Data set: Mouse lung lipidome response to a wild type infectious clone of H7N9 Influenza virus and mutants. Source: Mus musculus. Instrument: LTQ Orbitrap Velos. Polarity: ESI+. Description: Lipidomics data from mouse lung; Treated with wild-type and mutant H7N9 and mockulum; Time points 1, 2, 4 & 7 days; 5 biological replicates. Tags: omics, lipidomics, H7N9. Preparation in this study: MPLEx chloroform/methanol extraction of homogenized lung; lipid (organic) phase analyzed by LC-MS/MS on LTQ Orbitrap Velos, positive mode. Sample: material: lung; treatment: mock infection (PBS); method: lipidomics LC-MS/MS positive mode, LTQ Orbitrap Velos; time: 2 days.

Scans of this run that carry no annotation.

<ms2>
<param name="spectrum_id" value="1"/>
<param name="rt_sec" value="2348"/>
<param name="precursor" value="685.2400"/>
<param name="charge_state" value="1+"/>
<mz_values>341.104 342.071 355.223 356.208 429.284 430.223 431.100 506.033 520.225 667.509</mz_values>
<intensity_values>12 18 25 11 81 100 10 20 14 16</intensity_values>
</ms2>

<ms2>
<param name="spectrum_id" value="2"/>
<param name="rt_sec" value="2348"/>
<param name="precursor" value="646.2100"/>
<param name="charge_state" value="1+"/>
<mz_values>357.078 358.033 359.067 373.067 374.098 375.088 447.143 449.107 597.036 611.169</mz_values>
<intensity_values>14 6 10 20 11 17 9 12 100 15</intensity_values>
</ms2>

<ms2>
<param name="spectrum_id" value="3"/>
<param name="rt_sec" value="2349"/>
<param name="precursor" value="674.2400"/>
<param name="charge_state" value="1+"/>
<mz_values>357.063 358.033 359.044 373.058 374.181 375.088 449.152 596.438 597.167 611.320</mz_values>
<intensity_values>45 22 26 38 18 25 26 19 100 24</intensity_values>
</ms2>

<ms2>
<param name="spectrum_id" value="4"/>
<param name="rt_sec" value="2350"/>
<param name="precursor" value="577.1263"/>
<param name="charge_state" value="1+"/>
<mz_values>221.087 265.269 281.085 355.118 415.091 488.890 517.502 558.442 559.521 560.435</mz_values>
<intensity_values>83 25 63 100 54 45 36 22 85 25</intensity_values>
</ms2>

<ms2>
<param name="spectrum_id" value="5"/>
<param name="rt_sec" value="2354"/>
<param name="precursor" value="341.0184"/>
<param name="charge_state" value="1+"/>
<mz_values>253.183 267.137 277.302 281.256 285.113 295.289 299.227 323.063 324.863 326.007</mz_values>
<intensity_values>10 23 10 36 12 18 22 100 83 54</intensity_values>
</ms2>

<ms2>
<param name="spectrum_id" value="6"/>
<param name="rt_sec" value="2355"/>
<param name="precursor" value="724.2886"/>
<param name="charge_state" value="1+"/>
<mz_values>361.267 364.332 365.312 539.526 626.521 643.836 665.490 679.274 706.535 707.569</mz_values>
<intensity_values>49 98 27 75 26 31 25 73 100 38</intensity_values>
</ms2>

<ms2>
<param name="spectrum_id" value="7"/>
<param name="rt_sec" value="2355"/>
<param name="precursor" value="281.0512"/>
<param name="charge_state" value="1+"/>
<mz_values>104.992 179.093 221.140 265.020 266.999 281.052</mz_values>
<intensity_values>1 1 1 12 3 100</intensity_values>
</ms2>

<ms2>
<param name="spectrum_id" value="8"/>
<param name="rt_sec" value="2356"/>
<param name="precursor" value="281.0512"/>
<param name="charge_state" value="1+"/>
<mz_values>169.133 205.162 207.092 221.125 225.249 235.158 245.255 253.235 263.176 264.242</mz_values>
<intensity_values>7 7 11 100 6 13 27 7 100 15</intensity_values>
</ms2>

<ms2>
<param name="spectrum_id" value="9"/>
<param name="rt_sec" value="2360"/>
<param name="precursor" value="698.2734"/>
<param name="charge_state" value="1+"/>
<mz_values>364.333 480.409 505.102 563.309 600.588 617.271 639.526 640.498 653.555 680.397</mz_values>
<intensity_values>100 41 50 35 82 41 34 39 61 94</intensity_values>
</ms2>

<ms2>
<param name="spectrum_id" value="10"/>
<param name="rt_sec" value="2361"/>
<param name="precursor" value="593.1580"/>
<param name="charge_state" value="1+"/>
<mz_values>195.055 354.970 371.202 446.184 530.504 535.390 574.953 575.572 577.238 584.998</mz_values>
<intensity_values>12 100 13 12 11 9 16 37 10 9</intensity_values>
</ms2>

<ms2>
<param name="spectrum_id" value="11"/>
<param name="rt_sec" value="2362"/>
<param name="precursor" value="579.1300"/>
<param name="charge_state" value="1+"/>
<mz_values>221.041 223.049 355.085 357.017 417.109 475.087 491.013 560.610 561.543 563.008</mz_values>
<intensity_values>24 19 14 22 22 22 15 18 33 100</intensity_values>
</ms2>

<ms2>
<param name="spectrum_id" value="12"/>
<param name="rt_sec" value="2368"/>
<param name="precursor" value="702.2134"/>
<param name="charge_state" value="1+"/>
<mz_values>183.996 371.068 429.010 445.148 604.657 642.462 667.253 683.759 684.537 685.553</mz_values>
<intensity_values>100 51 47 41 33 29 43 40 76 75</intensity_values>
</ms2>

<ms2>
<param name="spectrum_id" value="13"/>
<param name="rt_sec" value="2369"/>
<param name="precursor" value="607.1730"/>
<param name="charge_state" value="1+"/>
<mz_values>132.964 162.991 237.005 267.266 281.032 311.053 311.721 355.145 385.118 589.502</mz_values>
<intensity_values>9 77 100 4 4 77 5 4 87 6</intensity_values>
</ms2>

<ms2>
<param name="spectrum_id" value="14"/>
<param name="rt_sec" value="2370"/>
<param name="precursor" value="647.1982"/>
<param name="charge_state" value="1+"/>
<mz_values>358.094 359.046 373.073 374.172 375.156 451.315 598.373 599.151 613.226 630.596</mz_values>
<intensity_values>13 20 13 16 27 11 22 100 17 17</intensity_values>
</ms2>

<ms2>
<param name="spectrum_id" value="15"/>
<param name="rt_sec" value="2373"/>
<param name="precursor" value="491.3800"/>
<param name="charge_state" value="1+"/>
<mz_values>401.949 402.955 403.956 417.211 431.317 445.399 446.333 447.233 473.404 474.393</mz_values>
<intensity_values>4 32 6 4 4 15 100 4 21 5</intensity_values>
</ms2>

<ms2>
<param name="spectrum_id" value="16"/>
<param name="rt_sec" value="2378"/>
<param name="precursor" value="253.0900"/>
<mz_values>151.102 169.117 176.991 193.159 194.972 197.118 210.991 217.192 235.184 236.240</mz_values>
<intensity_values>7 7 6 19 68 13 77 22 100 6</intensity_values>
</ms2>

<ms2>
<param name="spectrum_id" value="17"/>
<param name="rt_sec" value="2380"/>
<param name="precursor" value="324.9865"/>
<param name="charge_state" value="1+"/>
<mz_values>137.090 261.228 265.198 267.070 279.244 280.209 289.251 306.321 307.193 308.168</mz_values>
<intensity_values>7 6 13 12 13 11 16 14 100 6</intensity_values>
</ms2>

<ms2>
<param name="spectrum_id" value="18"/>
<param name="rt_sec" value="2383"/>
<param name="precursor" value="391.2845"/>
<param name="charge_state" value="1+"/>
<mz_values>71.098 113.102 148.971 166.985 261.063 279.068 373.400</mz_values>
<intensity_values>13 40 98 19 23 100 6</intensity_values>
</ms2>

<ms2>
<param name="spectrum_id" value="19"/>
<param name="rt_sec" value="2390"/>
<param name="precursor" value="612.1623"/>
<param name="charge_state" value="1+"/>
<mz_values>149.045 221.085 239.096 285.010 287.007 299.064 355.070 356.071 357.068 402.985</mz_values>
<intensity_values>24 33 15 33 30 19 58 36 100 17</intensity_values>
</ms2>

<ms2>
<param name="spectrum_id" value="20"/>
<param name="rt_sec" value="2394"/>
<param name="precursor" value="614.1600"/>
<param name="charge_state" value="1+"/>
<mz_values>280.980 282.040 282.985 297.032 298.118 299.028 357.014 359.120 596.475 597.165</mz_values>
<intensity_values>14 9 20 22 12 28 22 13 33 100</intensity_values>
</ms2>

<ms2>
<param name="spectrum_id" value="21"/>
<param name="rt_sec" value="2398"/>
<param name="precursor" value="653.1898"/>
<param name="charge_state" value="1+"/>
<mz_values>341.390 369.282 447.144 589.626 590.616 597.315 607.654 608.622 635.505 636.401</mz_values>
<intensity_values>33 27 100 31 23 64 49 33 96 85</intensity_values>
</ms2>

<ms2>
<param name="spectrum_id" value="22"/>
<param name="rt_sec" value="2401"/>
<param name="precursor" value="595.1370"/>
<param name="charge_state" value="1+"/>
<mz_values>184.019 280.946 371.103 531.679 537.389 549.532 550.531 576.446 577.403 578.345</mz_values>
<intensity_values>27 43 29 23 38 27 46 82 100 36</intensity_values>
</ms2>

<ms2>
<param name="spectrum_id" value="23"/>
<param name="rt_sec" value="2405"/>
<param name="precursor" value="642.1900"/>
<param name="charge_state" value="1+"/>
<mz_values>281.099 283.072 297.101 299.052 355.099 371.207 445.119 593.193 597.051 607.147</mz_values>
<intensity_values>78 33 63 70 73 60 49 100 95 27</intensity_values>
</ms2>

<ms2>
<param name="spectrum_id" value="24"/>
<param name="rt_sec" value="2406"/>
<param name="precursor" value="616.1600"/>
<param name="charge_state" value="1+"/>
<mz_values>280.965 282.983 284.031 285.045 298.078 299.080 300.015 301.006 357.077 598.923</mz_values>
<intensity_values>7 21 9 7 7 26 7 14 7 100</intensity_values>
</ms2>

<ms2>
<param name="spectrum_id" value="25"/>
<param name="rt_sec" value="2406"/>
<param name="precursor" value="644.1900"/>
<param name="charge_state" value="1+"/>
<mz_values>283.063 299.072 300.994 355.109 357.047 371.288 373.088 447.269 595.089 599.043</mz_values>
<intensity_values>21 22 16 15 28 24 35 24 100 32</intensity_values>
</ms2>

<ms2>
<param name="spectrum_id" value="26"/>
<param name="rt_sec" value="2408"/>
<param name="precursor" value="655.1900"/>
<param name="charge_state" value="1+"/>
<mz_values>283.301 490.039 504.225 549.364 550.321 592.547 599.464 637.500 638.495 639.281</mz_values>
<intensity_values>42 40 35 44 65 38 46 100 84 40</intensity_values>
</ms2>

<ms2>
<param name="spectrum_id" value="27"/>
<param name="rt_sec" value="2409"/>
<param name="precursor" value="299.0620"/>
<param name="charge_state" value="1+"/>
<mz_values>199.062 225.068 239.187 253.137 257.194 257.999 267.218 281.229 282.113 282.984</mz_values>
<intensity_values>10 6 16 10 5 4 4 34 7 100</intensity_values>
</ms2>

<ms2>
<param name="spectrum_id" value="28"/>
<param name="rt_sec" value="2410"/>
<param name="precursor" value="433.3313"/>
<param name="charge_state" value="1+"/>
<mz_values>85.092 99.106 127.071 141.069 148.933 275.070 289.107 293.157 307.191 322.884</mz_values>
<intensity_values>23 11 45 51 12 100 95 14 14 4</intensity_values>
</ms2>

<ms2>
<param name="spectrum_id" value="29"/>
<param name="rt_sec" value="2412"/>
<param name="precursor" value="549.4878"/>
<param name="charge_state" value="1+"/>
<mz_values>135.103 149.079 219.116 237.133 239.167 293.162 460.972 475.396 531.432 549.496</mz_values>
<intensity_values>4 4 8 40 24 7 5 9 7 100</intensity_values>
</ms2>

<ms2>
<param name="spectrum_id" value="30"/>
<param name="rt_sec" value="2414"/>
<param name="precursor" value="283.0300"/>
<mz_values>191.025 266.021 267.017 268.001 268.995</mz_values>
<intensity_values>17 86 100 13 15</intensity_values>
</ms2>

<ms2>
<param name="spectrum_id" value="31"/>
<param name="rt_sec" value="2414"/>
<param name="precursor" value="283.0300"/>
<mz_values>109.063 223.169 224.159 225.123 227.283 237.194 241.139 247.223 265.192 266.820</mz_values>
<intensity_values>6 13 4 5 4 13 9 22 100 48</intensity_values>
</ms2>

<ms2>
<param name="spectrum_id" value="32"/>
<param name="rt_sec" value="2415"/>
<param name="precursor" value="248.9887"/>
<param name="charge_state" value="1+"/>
<mz_values>137.052 161.149 176.191 187.115 190.143 191.088 193.160 203.220 213.256 231.229</mz_values>
<intensity_values>15 36 29 17 15 29 17 14 44 100</intensity_values>
</ms2>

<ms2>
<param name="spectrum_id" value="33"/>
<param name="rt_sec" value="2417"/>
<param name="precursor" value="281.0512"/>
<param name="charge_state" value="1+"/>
<mz_values>105.035 139.114 209.166 220.182 221.200 240.013 245.295 263.199 264.112 266.030</mz_values>
<intensity_values>10 13 10 20 25 11 27 100 38 11</intensity_values>
</ms2>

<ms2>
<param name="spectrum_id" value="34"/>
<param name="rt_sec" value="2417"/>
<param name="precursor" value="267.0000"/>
<mz_values>98.985 169.086 248.981 249.107 250.978 253.255 267.000</mz_values>
<intensity_values>3 2 3 2 3 2 100</intensity_values>
</ms2>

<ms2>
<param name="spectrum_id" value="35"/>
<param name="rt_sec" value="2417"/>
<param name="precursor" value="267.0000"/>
<mz_values>141.095 165.048 169.063 178.984 181.171 183.118 185.164 211.127 249.197 250.082</mz_values>
<intensity_values>10 7 15 7 8 11 16 23 100 17</intensity_values>
</ms2>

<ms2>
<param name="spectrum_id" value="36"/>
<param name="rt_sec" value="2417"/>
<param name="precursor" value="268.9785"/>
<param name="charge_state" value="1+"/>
<mz_values>95.086 98.996 104.992 109.101 184.856 233.189 251.199 253.124 256.958 268.979</mz_values>
<intensity_values>3 2 4 8 3 3 7 5 2 100</intensity_values>
</ms2>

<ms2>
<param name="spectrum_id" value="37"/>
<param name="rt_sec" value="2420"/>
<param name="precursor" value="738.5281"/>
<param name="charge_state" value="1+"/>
<mz_values>375.238 553.536 597.324 639.449 657.813 675.385 693.500 695.871 720.574 721.618</mz_values>
<intensity_values>37 34 34 28 27 30 100 28 71 62</intensity_values>
</ms2>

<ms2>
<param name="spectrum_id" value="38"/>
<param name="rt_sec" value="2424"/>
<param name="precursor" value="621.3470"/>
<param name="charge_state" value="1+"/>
<mz_values>224.978 229.004 239.018 281.037 337.149 351.253 415.164 416.251 509.179 565.243</mz_values>
<intensity_values>16 9 15 4 18 4 100 4 6 36</intensity_values>
</ms2>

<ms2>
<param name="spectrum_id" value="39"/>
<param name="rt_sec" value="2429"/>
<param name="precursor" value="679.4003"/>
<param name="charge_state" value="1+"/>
<mz_values>603.627 619.769 621.383 622.369 633.819 634.595 660.668 661.637 662.549</mz_values>
<intensity_values>4 3 100 4 2 4 2 14 7</intensity_values>
</ms2>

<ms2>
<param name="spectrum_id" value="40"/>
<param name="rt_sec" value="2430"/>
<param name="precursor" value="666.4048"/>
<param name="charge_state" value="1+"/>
<mz_values>184.073 223.052 271.207 279.115 335.178 433.154 453.123 509.186 565.249 621.311</mz_values>
<intensity_values>4 4 6 8 8 7 8 41 12 100</intensity_values>
</ms2>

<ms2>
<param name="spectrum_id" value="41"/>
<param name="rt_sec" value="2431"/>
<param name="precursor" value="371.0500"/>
<mz_values>116.968 195.036 268.950 285.010 310.997 314.188 329.008 353.044 355.070 371.055</mz_values>
<intensity_values>15 100 8 3 10 4 11 4 3 6</intensity_values>
</ms2>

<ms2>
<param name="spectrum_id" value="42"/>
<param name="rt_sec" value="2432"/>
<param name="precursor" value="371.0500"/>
<mz_values>128.983 146.940 194.943 259.080 294.922 314.133 315.123 328.965 353.052 355.032</mz_values>
<intensity_values>7 7 15 26 8 23 10 70 17 100</intensity_values>
</ms2>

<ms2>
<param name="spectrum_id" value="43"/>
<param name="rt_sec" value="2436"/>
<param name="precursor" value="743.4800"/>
<mz_values>194.927 195.835 413.291 487.273 507.389 549.505 571.459 589.560 645.622 725.533</mz_values>
<intensity_values>100 3 4 4 3 88 98 12 4 5</intensity_values>
</ms2>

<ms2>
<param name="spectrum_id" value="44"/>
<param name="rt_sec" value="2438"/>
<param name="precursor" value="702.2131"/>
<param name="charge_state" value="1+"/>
<mz_values>184.019 364.401 445.177 503.358 579.028 604.603 667.241 683.774 684.604 685.487</mz_values>
<intensity_values>100 14 18 11 12 8 10 16 33 32</intensity_values>
</ms2>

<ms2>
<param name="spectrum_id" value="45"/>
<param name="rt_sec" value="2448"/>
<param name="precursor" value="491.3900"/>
<mz_values>403.011 404.014 417.319 431.401 433.271 445.357 446.305 449.320 473.306 474.248</mz_values>
<intensity_values>12 3 3 3 2 13 100 3 15 2</intensity_values>
</ms2>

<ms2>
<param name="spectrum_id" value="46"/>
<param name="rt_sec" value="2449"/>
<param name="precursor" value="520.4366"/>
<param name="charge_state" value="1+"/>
<mz_values>282.184 390.021 429.158 430.131 457.332 475.332 502.371 503.364 504.160 505.311</mz_values>
<intensity_values>19 17 24 80 28 80 64 63 100 19</intensity_values>
</ms2>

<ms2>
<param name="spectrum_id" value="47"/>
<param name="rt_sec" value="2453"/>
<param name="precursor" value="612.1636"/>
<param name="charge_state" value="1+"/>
<mz_values>223.064 225.043 248.984 281.052 285.008 290.916 297.083 299.062 355.070 447.337</mz_values>
<intensity_values>55 15 4 81 6 4 8 95 100 5</intensity_values>
</ms2>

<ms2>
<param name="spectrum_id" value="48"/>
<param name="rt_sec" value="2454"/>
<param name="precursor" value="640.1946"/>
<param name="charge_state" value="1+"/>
<mz_values>281.079 297.005 298.326 299.012 355.106 371.148 373.207 583.324 595.071 622.309</mz_values>
<intensity_values>71 100 9 26 39 14 13 6 95 8</intensity_values>
</ms2>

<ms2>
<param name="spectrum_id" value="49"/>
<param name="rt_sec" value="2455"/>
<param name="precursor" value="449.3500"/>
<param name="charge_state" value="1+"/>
<mz_values>141.050 142.079 143.047 289.178 290.162 291.206 307.221 308.198 309.197 431.247</mz_values>
<intensity_values>79 69 25 21 63 77 26 90 100 32</intensity_values>
</ms2>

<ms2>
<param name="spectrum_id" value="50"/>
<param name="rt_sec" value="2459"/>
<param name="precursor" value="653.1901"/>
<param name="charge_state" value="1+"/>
<mz_values>369.206 391.250 447.301 468.546 523.368 593.267 634.846 635.554 636.439 637.136</mz_values>
<intensity_values>22 21 100 24 19 22 24 68 31 18</intensity_values>
</ms2>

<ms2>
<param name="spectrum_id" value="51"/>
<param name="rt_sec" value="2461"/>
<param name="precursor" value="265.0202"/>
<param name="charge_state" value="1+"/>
<mz_values>109.036 167.099 177.110 191.080 207.155 223.043 229.121 237.273 247.040 248.175</mz_values>
<intensity_values>11 10 9 9 11 7 8 6 100 9</intensity_values>
</ms2>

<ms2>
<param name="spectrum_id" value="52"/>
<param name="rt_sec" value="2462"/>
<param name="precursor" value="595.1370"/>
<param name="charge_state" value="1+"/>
<mz_values>184.024 309.249 356.083 519.457 535.048 549.364 559.407 576.586 577.455 587.202</mz_values>
<intensity_values>14 17 33 18 28 28 15 71 100 16</intensity_values>
</ms2>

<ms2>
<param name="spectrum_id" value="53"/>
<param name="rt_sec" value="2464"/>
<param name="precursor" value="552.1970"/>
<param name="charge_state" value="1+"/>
<mz_values>221.158 237.139 238.161 239.151 240.259 355.100 371.074 445.095 507.508 534.697</mz_values>
<intensity_values>7 5 8 10 7 4 100 41 18 14</intensity_values>
</ms2>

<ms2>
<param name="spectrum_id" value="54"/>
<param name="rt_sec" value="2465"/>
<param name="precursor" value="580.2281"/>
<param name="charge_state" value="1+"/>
<mz_values>221.116 371.076 445.120 517.513 535.471 561.683 562.456 563.443 564.210 571.548</mz_values>
<intensity_values>12 100 67 20 34 17 53 21 39 9</intensity_values>
</ms2>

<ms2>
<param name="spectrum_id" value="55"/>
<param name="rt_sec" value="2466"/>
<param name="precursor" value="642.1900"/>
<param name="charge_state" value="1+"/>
<mz_values>281.056 283.113 298.089 299.193 355.075 357.069 371.196 445.174 593.084 597.051</mz_values>
<intensity_values>46 53 42 55 47 40 43 33 100 84</intensity_values>
</ms2>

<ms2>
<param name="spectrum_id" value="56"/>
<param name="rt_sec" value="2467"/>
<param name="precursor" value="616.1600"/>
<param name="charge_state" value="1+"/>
<mz_values>223.064 225.059 281.052 283.049 299.062 301.059 357.068 358.068 359.065 557.162</mz_values>
<intensity_values>53 57 36 69 45 100 99 45 76 45</intensity_values>
</ms2>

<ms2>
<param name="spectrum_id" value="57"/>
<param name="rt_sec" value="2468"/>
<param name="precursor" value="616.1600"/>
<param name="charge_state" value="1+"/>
<mz_values>281.048 282.114 283.061 284.170 299.093 300.116 301.068 357.126 359.163 599.126</mz_values>
<intensity_values>13 12 25 12 33 18 22 15 13 100</intensity_values>
</ms2>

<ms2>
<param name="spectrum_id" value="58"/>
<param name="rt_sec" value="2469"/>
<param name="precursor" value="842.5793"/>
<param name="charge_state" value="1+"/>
<mz_values>549.537 623.713 624.570 625.549 655.758 656.686 657.649 761.573 782.625 824.235</mz_values>
<intensity_values>6 11 27 83 7 14 100 4 5 6</intensity_values>
</ms2>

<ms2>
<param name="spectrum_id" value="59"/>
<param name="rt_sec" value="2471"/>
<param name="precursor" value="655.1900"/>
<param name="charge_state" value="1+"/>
<mz_values>311.255 490.172 549.963 579.363 595.347 597.427 610.646 636.551 637.532 638.349</mz_values>
<intensity_values>24 100 42 26 22 22 34 44 87 56</intensity_values>
</ms2>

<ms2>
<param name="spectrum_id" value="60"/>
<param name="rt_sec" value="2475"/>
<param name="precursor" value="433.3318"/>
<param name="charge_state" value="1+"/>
<mz_values>85.091 99.109 127.085 141.078 148.967 275.080 289.073 293.148 307.174 320.899</mz_values>
<intensity_values>22 11 35 51 44 100 88 17 19 13</intensity_values>
</ms2>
